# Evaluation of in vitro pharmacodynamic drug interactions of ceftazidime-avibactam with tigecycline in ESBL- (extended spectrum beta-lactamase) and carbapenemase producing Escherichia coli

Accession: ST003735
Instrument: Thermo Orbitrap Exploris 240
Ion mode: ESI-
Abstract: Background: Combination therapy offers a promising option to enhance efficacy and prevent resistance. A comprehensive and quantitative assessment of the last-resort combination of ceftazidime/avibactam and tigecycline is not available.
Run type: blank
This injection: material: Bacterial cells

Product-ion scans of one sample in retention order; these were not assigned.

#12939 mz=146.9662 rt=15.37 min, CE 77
- 144.8579:0.012
- 61.9885:1.000
- 45.9936:0.027
- 43.0650:0.015

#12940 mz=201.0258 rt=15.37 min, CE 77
- 201.0265:0.065
- 157.0362:0.091
- 80.0844:0.045
- 59.0140:1.000

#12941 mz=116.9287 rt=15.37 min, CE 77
- 116.9288:1.000
- 99.9260:0.347
- 73.0297:0.082

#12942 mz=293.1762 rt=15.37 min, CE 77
- 274.8802:0.139
- 236.1056:0.576
- 221.1549:1.000
- 220.1475:0.396
- 126.1017:0.078
- 88.9305:0.078

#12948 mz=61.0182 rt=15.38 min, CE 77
- 61.0182:1.000

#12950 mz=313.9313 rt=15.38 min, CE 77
- 281.6015:0.104
- 215.9209:0.103
- 93.4060:0.104
- 66.8757:0.097
- 65.0719:0.102
- 61.9884:1.000
- 53.2539:0.135
- 52.6018:0.095

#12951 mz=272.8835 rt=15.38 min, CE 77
- 272.8875:0.086
- 201.0877:0.068
- 190.7847:0.075
- 116.9287:1.000
- 99.9263:0.307
- 82.0942:0.078

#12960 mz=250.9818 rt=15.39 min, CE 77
- 82.7250:1.000
- 73.5955:0.934

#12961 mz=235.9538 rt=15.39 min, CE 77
- 193.0565:0.543
- 160.9684:0.568
- 117.0739:0.587
- 59.0140:1.000

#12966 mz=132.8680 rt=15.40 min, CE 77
- 132.8682:1.000
- 115.0038:0.608
- 72.9930:0.125
- 71.0141:0.426
- 68.0407:0.071

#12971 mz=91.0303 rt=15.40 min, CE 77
- 91.0303:1.000
- 64.7979:0.350
- 50.0038:0.495
- 41.0700:0.357

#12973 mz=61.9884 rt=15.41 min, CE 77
- 61.9885:1.000
- 45.9935:0.066

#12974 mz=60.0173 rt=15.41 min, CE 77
- 60.0173:1.000

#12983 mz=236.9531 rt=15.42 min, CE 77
- 219.0549:0.055
- 218.8607:0.070
- 162.9158:0.058
- 158.8940:0.063
- 116.9286:1.000
- 99.9262:0.248
- 95.0423:0.057
- 94.9402:0.056
- 59.0139:0.064
- 52.9080:0.054
- 51.9839:0.058

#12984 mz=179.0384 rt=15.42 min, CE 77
- 154.2768:0.881
- 134.2117:0.932
- 133.6337:0.954
- 96.3201:0.896
- 95.3884:1.000
- 68.4788:0.901

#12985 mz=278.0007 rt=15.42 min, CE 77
- 193.1150:0.976
- 102.7691:1.000
- 91.0722:0.844

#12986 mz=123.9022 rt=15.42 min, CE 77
- 123.9024:1.000
- 108.9491:0.093
- 94.0294:0.139
- 82.0415:0.096
- 75.0865:0.081
- 43.9297:0.076

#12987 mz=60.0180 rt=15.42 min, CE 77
- 60.0173:1.000

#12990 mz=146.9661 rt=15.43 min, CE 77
- 92.1442:0.016
- 86.7332:0.013
- 79.6130:0.015
- 76.3804:0.016
- 70.4186:0.017
- 61.9885:1.000
- 53.3193:0.014
- 45.9935:0.022

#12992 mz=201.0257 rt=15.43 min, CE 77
- 201.0263:0.068
- 157.0363:0.077
- 113.8663:0.046
- 59.0139:1.000

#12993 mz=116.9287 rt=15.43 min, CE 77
- 116.9287:1.000
- 99.9259:0.405
- 73.0297:0.103
- 60.1079:0.026

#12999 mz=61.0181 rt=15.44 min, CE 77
- 61.0182:1.000

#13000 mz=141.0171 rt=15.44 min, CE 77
- 59.0139:1.000

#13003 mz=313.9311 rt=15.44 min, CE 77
- 287.1228:0.136
- 61.9884:1.000

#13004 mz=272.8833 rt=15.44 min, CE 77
- 261.3020:0.076
- 254.8759:0.088
- 243.1698:0.075
- 145.1786:0.074
- 138.0409:0.077
- 116.9287:1.000
- 99.9260:0.397
- 70.9455:0.078

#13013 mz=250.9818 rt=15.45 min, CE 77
- 214.0077:1.000

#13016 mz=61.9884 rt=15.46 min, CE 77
- 61.9885:1.000
- 45.9935:0.062

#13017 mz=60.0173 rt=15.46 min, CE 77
- 60.0173:1.000

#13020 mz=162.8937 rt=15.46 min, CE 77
- 162.8940:1.000
- 102.5686:0.117
- 97.6419:0.143
- 80.4192:0.136
- 76.8960:0.129
- 75.8387:0.161
- 40.2075:0.138

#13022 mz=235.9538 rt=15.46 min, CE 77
- 141.7022:0.525
- 74.9806:0.620
- 63.7228:0.701
- 61.2786:0.609
- 59.0142:1.000

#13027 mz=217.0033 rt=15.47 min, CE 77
- 217.0030:0.084
- 174.9930:0.282
- 164.2116:0.050
- 85.9437:0.039
- 59.0140:1.000

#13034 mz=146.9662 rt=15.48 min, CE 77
- 146.9659:0.019
- 113.9579:0.015
- 109.9608:0.017
- 61.9885:1.000
- 45.9936:0.027

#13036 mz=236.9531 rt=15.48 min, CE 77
- 218.8612:0.096
- 141.8904:0.084
- 116.9287:1.000
- 100.9341:0.103
- 99.9258:0.385

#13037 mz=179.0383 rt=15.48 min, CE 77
- 107.4306:0.709
- 100.2391:0.753
- 86.8837:0.701
- 52.9974:0.707
- 51.1266:1.000
- 46.5263:0.738
- 45.3826:0.726

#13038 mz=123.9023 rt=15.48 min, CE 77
- 123.9026:1.000
- 94.0298:0.120
- 72.9603:0.091

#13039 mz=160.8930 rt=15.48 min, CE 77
- 160.8933:1.000
- 120.5080:0.300
- 100.9003:0.282
- 88.5032:0.272
- 45.7597:0.297
- 40.5589:0.283

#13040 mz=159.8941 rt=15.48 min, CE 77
- 159.8944:1.000
- 133.2463:0.239
- 115.5860:0.234
- 105.9258:0.229
- 88.3927:0.289
- 81.5200:0.237
- 78.3955:0.214
- 64.8731:0.243

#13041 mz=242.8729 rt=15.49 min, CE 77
- 242.8731:1.000
- 224.8620:0.519
- 164.8956:0.353
- 147.8933:0.371

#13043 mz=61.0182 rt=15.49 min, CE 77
- 61.0182:1.000

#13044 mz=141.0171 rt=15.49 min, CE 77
- 107.2922:0.010
- 59.0139:1.000

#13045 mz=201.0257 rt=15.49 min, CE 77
- 201.0256:0.093
- 157.0364:0.088
- 142.1138:0.041
- 104.0586:0.038
- 59.0140:1.000

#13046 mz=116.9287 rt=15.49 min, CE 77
- 116.9288:1.000
- 99.9260:0.310
- 73.0296:0.080
- 69.9199:0.022

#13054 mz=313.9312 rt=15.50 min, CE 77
- 186.1886:0.115
- 145.9961:0.125
- 76.9190:0.136
- 61.9885:1.000
- 57.0861:0.114
- 52.9813:0.114

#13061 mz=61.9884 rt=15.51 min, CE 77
- 61.9885:1.000
- 45.9935:0.068

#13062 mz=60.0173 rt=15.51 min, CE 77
- 60.0173:1.000

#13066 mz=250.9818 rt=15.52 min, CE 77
- 241.8629:0.925
- 227.8123:0.911
- 217.1643:0.929
- 196.9975:1.000
- 172.0125:0.984
- 142.0216:0.964
- 122.1112:0.917
- 120.9493:0.909
- 120.0402:0.925
- 112.9858:0.928
- 92.9280:0.906
- 88.1019:0.938
- 77.9458:0.911
- 58.9159:0.895

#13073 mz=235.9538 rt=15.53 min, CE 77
- 140.5840:0.542
- 131.1055:0.389
- 111.0510:0.479
- 98.2499:0.475
- 97.3117:0.454
- 84.4058:0.422
- 59.0141:1.000
- 51.6826:0.438

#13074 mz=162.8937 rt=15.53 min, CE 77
- 162.8937:1.000
- 95.2828:0.142
- 77.4748:0.107
- 53.4913:0.136

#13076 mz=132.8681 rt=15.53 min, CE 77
- 132.8683:1.000
- 115.0041:0.646
- 71.0141:0.298
- 43.0191:0.179

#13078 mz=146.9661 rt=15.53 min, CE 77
- 93.0430:0.015
- 61.9885:1.000
- 60.0024:0.018
- 45.9935:0.032

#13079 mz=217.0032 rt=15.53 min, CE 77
- 217.0040:0.066
- 174.9930:0.280
- 63.0268:0.047
- 59.0139:1.000

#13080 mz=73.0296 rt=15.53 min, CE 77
- 73.0296:1.000

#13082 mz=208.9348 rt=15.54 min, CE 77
- 153.5562:0.959
- 121.1711:0.856
- 94.6739:0.842
- 88.9990:0.812
- 62.4881:0.911
- 51.7614:1.000

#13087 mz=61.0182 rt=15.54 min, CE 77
- 61.0182:1.000

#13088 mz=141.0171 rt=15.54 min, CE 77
- 84.4320:0.012
- 61.2903:0.012
- 59.0139:1.000

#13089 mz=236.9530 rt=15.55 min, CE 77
- 141.8911:0.108
- 116.9289:1.000
- 99.9259:0.317

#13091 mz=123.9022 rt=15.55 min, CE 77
- 123.9024:1.000
- 113.0046:0.079
- 94.0302:0.087
- 64.9372:0.070
- 43.0152:0.069

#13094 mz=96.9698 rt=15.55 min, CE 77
- 96.9692:0.309
- 78.9669:0.150
- 78.9592:1.000

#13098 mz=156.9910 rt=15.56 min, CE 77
- 134.0904:0.083
- 59.0139:1.000
- 44.0052:0.069

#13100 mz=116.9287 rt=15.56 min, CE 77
- 116.9288:1.000
- 99.9259:0.368
- 94.9702:0.025
- 73.0297:0.088
